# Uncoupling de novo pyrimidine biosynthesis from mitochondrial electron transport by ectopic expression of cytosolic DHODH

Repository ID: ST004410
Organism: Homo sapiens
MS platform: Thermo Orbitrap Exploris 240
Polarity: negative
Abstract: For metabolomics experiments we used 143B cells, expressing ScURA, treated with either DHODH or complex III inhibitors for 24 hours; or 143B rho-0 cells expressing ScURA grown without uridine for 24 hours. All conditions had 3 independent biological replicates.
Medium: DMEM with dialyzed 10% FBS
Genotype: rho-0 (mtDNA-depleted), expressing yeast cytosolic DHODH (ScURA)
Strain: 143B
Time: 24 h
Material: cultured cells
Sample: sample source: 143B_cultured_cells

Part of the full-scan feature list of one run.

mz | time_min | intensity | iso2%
171.006 | 8.21 | 1.3e6 | -
132.030 | 8.24 | 2.4e6 | -
60.993 | 8.30 | 4.3e8 | -
171.006 | 8.33 | 1.0e7 | -
132.030 | 8.33 | 3.2e6 | -
117.019 | 8.33 | 3.0e6 | -
343.019 | 8.33 | 2.1e6 | -
147.030 | 8.33 | 2.0e6 | -
174.041 | 8.33 | 1.8e6 | -
94.981 | 8.33 | 1.8e6 | -
60.993 | 8.35 | 4.2e8 | -
60.993 | 8.38 | 4.3e8 | -
118.023 | 8.41 | 1.3e6 | -
168.991 | 8.44 | 3.1e6 | -
73.030 | 8.45 | 3.6e6 | -
302.534 | 8.47 | 1.6e6 | -
117.019 | 8.49 | 4.7e7 | 1
606.074 | 8.49 | 2.3e7 | 4
60.993 | 8.50 | 4.4e8 | -
147.030 | 8.50 | 2.2e7 | 1
317.028 | 8.50 | 2.9e6 | -
129.019 | 8.50 | 1.7e6 | -
338.988 | 8.52 | 8.5e6 | 3
168.991 | 8.52 | 5.1e6 | -
96.970 | 8.52 | 4.9e6 | -
73.030 | 8.52 | 4.1e6 | -
268.916 | 8.52 | 2.2e6 | -
60.993 | 8.55 | 4.2e8 | -
426.022 | 8.56 | 5.4e6 | -
275.125 | 8.56 | 1.5e6 | -
60.993 | 8.58 | 4.3e8 | -
145.014 | 8.59 | 1.7e7 | -
60.993 | 8.61 | 4.3e8 | -
101.024 | 8.64 | 9.0e6 | -
145.014 | 8.66 | 3.0e7 | 1
101.024 | 8.67 | 7.0e6 | -
229.012 | 8.70 | 2.4e6 | -
60.993 | 8.72 | 4.3e8 | -
101.024 | 8.72 | 4.5e6 | -
78.959 | 8.72 | 1.6e6 | -
326.989 | 8.72 | 1.3e6 | -
96.970 | 8.75 | 4.4e7 | -
610.800 | 8.75 | 1.3e6 | -
512.823 | 8.77 | 4.2e6 | -
196.895 | 8.78 | 3.0e6 | -
96.970 | 8.80 | 1.2e8 | -
78.959 | 8.80 | 2.3e7 | -
488.877 | 8.80 | 2.7e6 | -
60.993 | 8.81 | 4.3e8 | -
390.900 | 8.81 | 6.3e6 | -
586.854 | 8.81 | 2.0e6 | -
292.923 | 8.83 | 2.6e7 | -
158.925 | 8.83 | 3.3e6 | -
96.970 | 8.85 | 1.6e8 | 1
194.946 | 8.85 | 1.1e8 | 2
176.936 | 8.85 | 7.9e7 | -
78.959 | 8.85 | 2.5e7 | -
178.940 | 8.85 | 1.6e6 | -
60.993 | 8.86 | 4.1e8 | -
414.845 | 8.86 | 2.8e6 | -
179.056 | 8.86 | 1.5e6 | -
333.059 | 8.86 | 1.4e6 | -
684.831 | 8.88 | 1.4e6 | -
133.014 | 8.89 | 2.5e7 | -
115.004 | 8.92 | 2.3e6 | -
60.993 | 8.95 | 4.2e8 | -
133.014 | 8.95 | 1.0e8 | -
134.018 | 9.00 | 3.1e6 | -
60.993 | 9.02 | 4.2e8 | -
60.993 | 9.03 | 4.1e8 | -
168.991 | 9.08 | 2.6e6 | -
96.970 | 9.10 | 1.9e7 | -
412.882 | 9.10 | 2.4e6 | -
60.995 | 9.10 | 2.1e6 | -
314.905 | 9.10 | 2.0e6 | -
101.061 | 9.10 | 1.5e6 | -
60.993 | 9.13 | 4.2e8 | -
196.895 | 9.13 | 7.8e6 | -
62.997 | 9.13 | 5.5e6 | -
60.993 | 9.19 | 4.2e8 | -
61.997 | 9.19 | 6.7e6 | -
565.048 | 9.22 | 4.3e6 | 5
426.022 | 9.24 | 2.2e6 | -
505.988 | 9.27 | 4.1e7 | 3
527.958 | 9.27 | 2.0e6 | -
402.994 | 9.28 | 1.6e6 | -
603.965 | 9.30 | 2.5e6 | -
60.993 | 9.31 | 4.2e8 | -
175.036 | 9.33 | 1.7e6 | -
625.948 | 9.33 | 1.4e6 | -
194.947 | 9.35 | 2.6e6 | -
60.993 | 9.36 | 4.1e8 | -
60.993 | 9.39 | 4.1e8 | -
184.986 | 9.44 | 1.7e6 | -
60.993 | 9.45 | 4.2e8 | -
60.993 | 9.47 | 4.2e8 | -
401.060 | 9.48 | 2.6e6 | -
60.993 | 9.52 | 4.3e8 | -
303.083 | 9.52 | 3.2e6 | -
184.986 | 9.53 | 2.7e6 | -
60.993 | 9.56 | 4.2e8 | -
184.986 | 9.58 | 3.9e6 | -
235.987 | 9.58 | 1.5e6 | -
60.993 | 9.59 | 4.3e8 | -
96.970 | 9.61 | 3.6e6 | -
60.993 | 9.63 | 4.1e8 | -
60.993 | 9.66 | 4.3e8 | -
60.993 | 9.69 | 4.2e8 | -
60.993 | 9.72 | 4.2e8 | -
60.993 | 9.75 | 4.3e8 | -
116.929 | 9.77 | 2.2e6 | -
194.906 | 9.77 | 2.0e6 | -
60.993 | 9.81 | 4.4e8 | -
61.997 | 9.86 | 6.7e6 | -
191.020 | 9.88 | 1.1e7 | -
246.062 | 9.88 | 2.5e6 | -
138.971 | 9.89 | 2.0e6 | -
194.927 | 9.91 | 1.6e6 | -
60.993 | 9.94 | 4.2e8 | -
482.961 | 9.96 | 4.4e6 | -
194.927 | 9.97 | 7.0e6 | -
60.993 | 9.99 | 4.3e8 | -
96.960 | 9.99 | 6.7e6 | -
96.960 | 10.00 | 5.5e6 | -
116.929 | 10.02 | 2.5e6 | -
60.993 | 10.05 | 4.3e8 | -
60.993 | 10.06 | 4.4e8 | -
116.929 | 10.11 | 3.6e6 | -
194.906 | 10.11 | 2.2e6 | -
194.906 | 10.18 | 2.1e6 | -
196.895 | 10.18 | 1.7e6 | -
338.988 | 10.21 | 2.1e7 | -
360.970 | 10.21 | 1.7e6 | -
60.993 | 10.22 | 4.4e8 | 1
60.993 | 10.25 | 4.4e8 | 1
61.988 | 10.25 | 2.3e6 | -
60.993 | 10.28 | 4.4e8 | 1
304.079 | 10.32 | 2.1e6 | -
194.906 | 10.33 | 2.7e6 | -
60.993 | 10.38 | 4.4e8 | -
60.993 | 10.44 | 4.3e8 | -
60.993 | 10.47 | 4.3e8 | -
62.997 | 10.47 | 5.0e6 | -
61.997 | 10.54 | 6.4e6 | -
60.993 | 10.57 | 4.3e8 | -
116.929 | 10.57 | 1.9e6 | -
196.895 | 10.60 | 1.5e6 | -
579.027 | 10.61 | 5.5e6 | 5
60.993 | 10.65 | 4.2e8 | -
521.983 | 10.66 | 4.4e6 | -
60.993 | 10.74 | 4.3e8 | -
62.997 | 10.74 | 5.6e6 | -
174.957 | 10.87 | 2.4e6 | -
60.993 | 10.91 | 4.4e8 | -
61.997 | 10.96 | 6.7e6 | -
60.993 | 10.98 | 4.2e8 | -
60.993 | 11.01 | 4.2e8 | -
116.929 | 11.02 | 1.8e6 | -
60.993 | 11.09 | 4.3e8 | -
60.993 | 11.15 | 4.2e8 | -
60.993 | 11.20 | 4.2e8 | -
116.929 | 11.20 | 1.3e6 | -
320.062 | 11.24 | 1.6e6 | -
174.957 | 11.26 | 5.9e6 | -
60.995 | 11.27 | 1.7e6 | -
174.957 | 11.29 | 6.6e6 | -
60.993 | 11.32 | 4.3e8 | -
116.929 | 11.37 | 2.3e6 | -
60.993 | 11.41 | 4.1e8 | -
174.957 | 11.41 | 8.4e6 | -
60.993 | 11.48 | 4.2e8 | -
60.993 | 11.52 | 4.3e8 | -
174.957 | 11.59 | 9.8e6 | -
196.976 | 11.60 | 2.9e6 | -
60.993 | 11.62 | 4.1e8 | -
60.993 | 11.70 | 4.4e8 | -
196.976 | 11.71 | 1.4e7 | 5
174.957 | 11.73 | 1.1e7 | -
101.061 | 11.73 | 1.5e6 | -
60.993 | 11.76 | 4.2e8 | -
196.976 | 11.80 | 5.6e6 | -
60.993 | 11.82 | 4.1e8 | -
156.946 | 11.84 | 1.3e6 | -
173.104 | 11.85 | 1.3e6 | -
174.957 | 11.90 | 1.3e7 | -
60.993 | 11.91 | 4.2e8 | 1
194.906 | 11.93 | 1.5e6 | -
60.993 | 11.96 | 4.2e8 | -
60.993 | 11.99 | 4.2e8 | -
60.993 | 12.01 | 4.1e8 | -
156.946 | 12.02 | 1.7e6 | -
60.993 | 12.04 | 4.2e8 | -
174.957 | 12.04 | 1.3e7 | -
60.994 | 12.07 | 3.1e6 | -
60.993 | 12.10 | 4.2e8 | -
60.993 | 12.13 | 4.3e8 | -
174.957 | 12.13 | 1.4e7 | -
60.993 | 12.18 | 4.3e8 | -
116.929 | 12.21 | 3.4e6 | -
156.946 | 12.23 | 1.7e6 | -
